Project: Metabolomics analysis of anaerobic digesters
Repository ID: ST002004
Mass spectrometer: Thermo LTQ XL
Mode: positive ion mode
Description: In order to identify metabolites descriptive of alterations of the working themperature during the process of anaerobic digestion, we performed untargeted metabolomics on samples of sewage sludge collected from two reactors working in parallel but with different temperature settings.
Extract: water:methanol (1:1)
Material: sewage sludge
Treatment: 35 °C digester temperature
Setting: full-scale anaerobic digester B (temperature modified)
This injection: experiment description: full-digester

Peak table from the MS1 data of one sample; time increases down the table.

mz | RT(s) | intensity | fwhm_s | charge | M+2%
613.339 | 447 | 2.2e4 | 10 | - | -
359.220 | 447 | 2.1e4 | 29 | - | -
606.368 | 447 | 2.1e4 | 15 | - | -
630.317 | 447 | 1.5e4 | 23 | - | -
325.072 | 447 | 1.4e4 | 9 | - | -
364.090 | 447 | 1.3e4 | 12 | - | -
326.067 | 447 | 1.3e4 | 8 | - | -
583.271 | 447 | 1.3e4 | 21 | - | -
120.966 | 448 | 2.2e4 | 8 | - | -
340.237 | 448 | 1.7e4 | 6 | - | -
112.895 | 448 | 1.5e4 | 10 | - | -
164.116 | 449 | 1.3e4 | 20 | - | -
166.113 | 449 | 1.2e4 | 4 | - | -
178.125 | 449 | 1.0e4 | 4 | - | -
319.115 | 450 | 1.2e5 | 23 | 1 | -
345.188 | 450 | 2.8e4 | 14 | - | -
274.237 | 450 | 2.2e4 | 11 | - | -
399.357 | 450 | 1.5e4 | 5 | - | -
204.141 | 450 | 8.1e3 | 7 | - | -
303.141 | 451 | 3.1e4 | 11 | - | -
279.159 | 451 | 1.6e4 | 28 | - | -
287.116 | 451 | 1.5e5 | 32 | - | -
165.109 | 451 | 1.1e5 | 5 | - | -
286.119 | 451 | 4.0e4 | 13 | - | -
390.357 | 451 | 1.3e4 | 16 | - | -
298.186 | 452 | 1.2e5 | 21 | - | -
360.737 | 452 | 4.6e4 | 7 | - | -
624.379 | 452 | 2.8e4 | 26 | - | -
645.309 | 452 | 1.9e4 | 20 | - | -
290.269 | 452 | 1.4e4 | 23 | - | -
698.986 | 453 | 4.8e4 | 10 | - | -
287.146 | 453 | 1.7e4 | 19 | - | -
699.487 | 453 | 1.4e4 | 11 | - | -
720.471 | 453 | 1.3e4 | 7 | - | -
260.222 | 453 | 1.3e4 | 10 | - | -
228.232 | 453 | 1.0e4 | 7 | - | -
194.680 | 453 | 9.6e3 | 84 | - | -
340.259 | 454 | 2.2e5 | 8 | 2 | -
359.222 | 455 | 4.3e4 | 17 | - | -
268.097 | 455 | 3.2e4 | 4 | - | -
286.106 | 455 | 2.5e4 | 27 | - | -
299.189 | 455 | 1.9e4 | 19 | - | -
668.406 | 456 | 2.0e4 | 27 | - | -
502.373 | 456 | 1.7e4 | 11 | - | -
698.486 | 457 | 3.9e4 | 11 | - | -
754.438 | 457 | 2.7e4 | 16 | - | -
650.396 | 457 | 1.8e4 | 17 | - | -
657.365 | 457 | 1.6e4 | 18 | - | -
652.411 | 458 | 7.6e4 | 12 | 1 | -
359.726 | 458 | 4.6e4 | 6 | - | -
359.743 | 458 | 1.9e4 | 11 | - | -
331.172 | 458 | 1.9e4 | 13 | - | -
102.074 | 458 | 1.8e4 | 32 | - | -
165.109 | 458 | 9.5e4 | 6 | - | -
361.731 | 458 | 4.1e4 | 8 | - | -
673.340 | 458 | 3.8e4 | 11 | - | -
704.502 | 458 | 2.2e4 | 25 | - | -
268.098 | 458 | 1.7e4 | 9 | - | -
146.980 | 458 | 1.4e4 | 41 | - | -
199.180 | 458 | 1.3e4 | 43 | - | -
358.270 | 459 | 1.7e4 | 15 | - | -
262.201 | 459 | 1.6e4 | 25 | - | -
264.195 | 459 | 1.5e4 | 5 | - | -
689.335 | 459 | 1.5e4 | 25 | - | -
627.298 | 459 | 1.1e4 | 7 | - | -
737.565 | 460 | 1.3e5 | 37 | 1 | 14
753.435 | 460 | 5.8e4 | 24 | - | -
359.244 | 460 | 3.6e4 | 13 | - | -
755.431 | 460 | 2.0e4 | 9 | - | -
164.103 | 460 | 1.8e4 | 31 | - | -
359.213 | 460 | 1.7e4 | 12 | - | -
250.180 | 460 | 1.5e4 | 9 | - | -
378.321 | 460 | 1.4e4 | 11 | - | -
501.785 | 460 | 1.3e4 | 11 | - | -
361.229 | 461 | 8.5e4 | 18 | - | -
279.170 | 461 | 4.5e4 | 6 | - | -
359.241 | 461 | 4.2e4 | 14 | - | -
326.067 | 461 | 1.7e4 | 19 | - | -
325.071 | 461 | 1.2e4 | 18 | - | -
101.072 | 461 | 8.1e3 | 10 | - | -
274.237 | 462 | 1.2e4 | 5 | - | -
287.117 | 463 | 1.7e5 | 22 | 1 | -
124.087 | 464 | 1.3e4 | 35 | - | -
64.015 | 465 | 2.5e5 | 7 | - | -
247.209 | 465 | 2.2e4 | 29 | - | -
155.154 | 465 | 3.5e4 | 13 | - | -
717.367 | 465 | 3.4e4 | 14 | 1 | -
359.222 | 465 | 2.0e4 | 10 | - | -
696.437 | 466 | 5.3e4 | 16 | 1 | -
164.106 | 466 | 3.9e4 | 13 | - | -
380.254 | 466 | 2.3e4 | 5 | - | -
268.103 | 467 | 2.0e4 | 31 | - | -
246.242 | 467 | 8.1e3 | 9 | - | -
625.383 | 467 | 8.0e3 | 4 | - | -
112.895 | 468 | 1.1e4 | 28 | - | -
246.206 | 469 | 1.7e5 | 24 | - | -
337.212 | 469 | 1.9e4 | 9 | - | -
161.107 | 469 | 1.4e4 | 5 | - | -
144.080 | 469 | 1.2e4 | 7 | - | -
701.393 | 469 | 1.1e4 | 8 | - | -
479.277 | 469 | 8.4e3 | 7 | - | -
164.116 | 470 | 3.0e4 | 7 | - | -
83.060 | 470 | 1.4e4 | 15 | - | -
390.215 | 470 | 1.3e4 | 13 | - | -
286.129 | 470 | 9.6e3 | 7 | - | -
197.164 | 470 | 8.9e3 | 14 | - | -
178.133 | 471 | 1.6e4 | 8 | - | -
358.368 | 471 | 1.3e4 | 12 | - | -
381.726 | 471 | 8.0e3 | 8 | - | -
379.249 | 472 | 6.3e4 | 15 | 2 | -
370.179 | 472 | 3.4e4 | 3 | - | -
694.422 | 472 | 1.1e4 | 8 | - | -
79.989 | 473 | 3.6e5 | 18 | - | -
165.109 | 473 | 2.0e5 | 12 | - | -
344.254 | 473 | 2.6e4 | 13 | - | -
164.103 | 473 | 2.5e4 | 13 | - | -
247.144 | 473 | 1.5e4 | 11 | - | -
180.978 | 473 | 9.1e3 | 17 | - | -
502.372 | 473 | 8.9e3 | 13 | - | -
167.110 | 473 | 8.2e3 | 13 | - | -
164.106 | 473 | 5.8e4 | 4 | - | -
740.464 | 473 | 3.4e4 | 9 | 1 | -
389.713 | 473 | 2.6e4 | 16 | - | -
761.393 | 473 | 1.9e4 | 7 | - | -
745.419 | 473 | 1.3e4 | 7 | - | -
712.433 | 473 | 1.3e4 | 24 | - | -
101.068 | 473 | 1.2e4 | 19 | - | -
96.921 | 473 | 9.6e3 | 11 | - | -
82.970 | 473 | 9.1e3 | 14 | - | -
260.222 | 473 | 8.2e3 | 4 | - | -
202.180 | 474 | 1.5e4 | 19 | - | -
164.119 | 475 | 1.4e4 | 6 | - | -
281.116 | 475 | 1.2e4 | 5 | - | -
131.162 | 475 | 9.7e3 | 8 | - | -
165.109 | 476 | 1.8e5 | 4 | - | -
146.093 | 476 | 1.6e4 | 15 | - | -
232.190 | 476 | 9.5e3 | 14 | - | -
79.989 | 477 | 3.5e5 | 5 | - | -
64.015 | 477 | 2.7e5 | 10 | - | -
164.120 | 477 | 1.2e4 | 16 | - | -
251.069 | 478 | 1.2e4 | 22 | - | -
733.361 | 478 | 1.1e4 | 17 | - | -
387.246 | 479 | 1.9e4 | 25 | - | -
400.254 | 479 | 1.3e4 | 13 | - | -
164.123 | 479 | 1.1e4 | 24 | - | -
422.190 | 479 | 1.1e4 | 7 | - | -
455.348 | 479 | 8.7e3 | 12 | - | -
300.290 | 479 | 8.1e3 | 10 | - | -
112.895 | 480 | 1.5e4 | 21 | - | -
265.154 | 480 | 1.3e4 | 14 | - | -
100.112 | 480 | 9.3e3 | 12 | - | -
411.726 | 481 | 4.3e4 | 8 | 2 | -
164.116 | 481 | 2.8e4 | 5 | - | -
784.491 | 481 | 2.6e4 | 8 | 1 | -
263.142 | 481 | 2.3e4 | 18 | - | -
164.103 | 481 | 2.2e4 | 12 | - | -
295.165 | 481 | 1.8e4 | 16 | - | -
164.171 | 481 | 1.6e4 | 62 | - | -
406.202 | 481 | 1.5e4 | 26 | - | -
403.740 | 481 | 1.4e4 | 13 | - | -
329.153 | 481 | 1.4e4 | 5 | - | -
306.264 | 481 | 1.2e4 | 25 | - | -
366.202 | 481 | 1.1e4 | 12 | - | -
392.748 | 481 | 1.9e4 | 12 | - | -
164.140 | 481 | 1.4e4 | 32 | - | -
397.710 | 481 | 1.3e4 | 15 | - | -
458.347 | 481 | 1.1e4 | 55 | - | -
401.262 | 482 | 1.0e5 | 14 | 2 | -
81.987 | 482 | 1.7e4 | 22 | - | -
302.305 | 482 | 1.3e4 | 30 | - | -
105.042 | 482 | 9.0e3 | 14 | - | -
309.099 | 482 | 8.0e3 | 13 | - | -
164.107 | 483 | 6.9e4 | 10 | - | -
267.170 | 483 | 2.5e4 | 5 | - | -
286.106 | 483 | 2.4e4 | 20 | - | -
464.333 | 483 | 2.0e4 | 17 | - | -
178.122 | 483 | 2.0e4 | 8 | - | -
164.079 | 483 | 1.5e4 | 29 | - | -
370.295 | 483 | 1.4e4 | 40 | - | -
483.814 | 483 | 1.3e4 | 14 | - | -
756.459 | 483 | 1.1e4 | 18 | - | -
449.216 | 483 | 1.1e4 | 7 | - | -
435.251 | 483 | 8.8e3 | 15 | - | -
268.097 | 484 | 2.3e4 | 11 | - | -
180.138 | 484 | 1.7e4 | 5 | - | -
334.274 | 484 | 1.5e4 | 13 | - | -
289.113 | 484 | 1.1e4 | 37 | - | -
500.379 | 484 | 9.4e3 | 10 | - | -
453.343 | 485 | 2.3e5 | 8 | 2 | -
472.316 | 485 | 2.3e5 | 10 | 2 | -
387.748 | 485 | 1.1e4 | 10 | - | -
717.468 | 485 | 9.9e3 | 11 | - | -
475.826 | 485 | 9.0e3 | 7 | - | -
463.302 | 485 | 8.4e3 | 6 | - | -
433.739 | 486 | 4.4e4 | 13 | 2 | -
95.060 | 486 | 1.5e4 | 21 | - | -
464.835 | 486 | 1.2e4 | 17 | - | -
420.226 | 486 | 1.0e4 | 17 | - | -
60.044 | 487 | 3.7e5 | 6 | - | -
64.015 | 487 | 2.6e5 | 11 | - | -
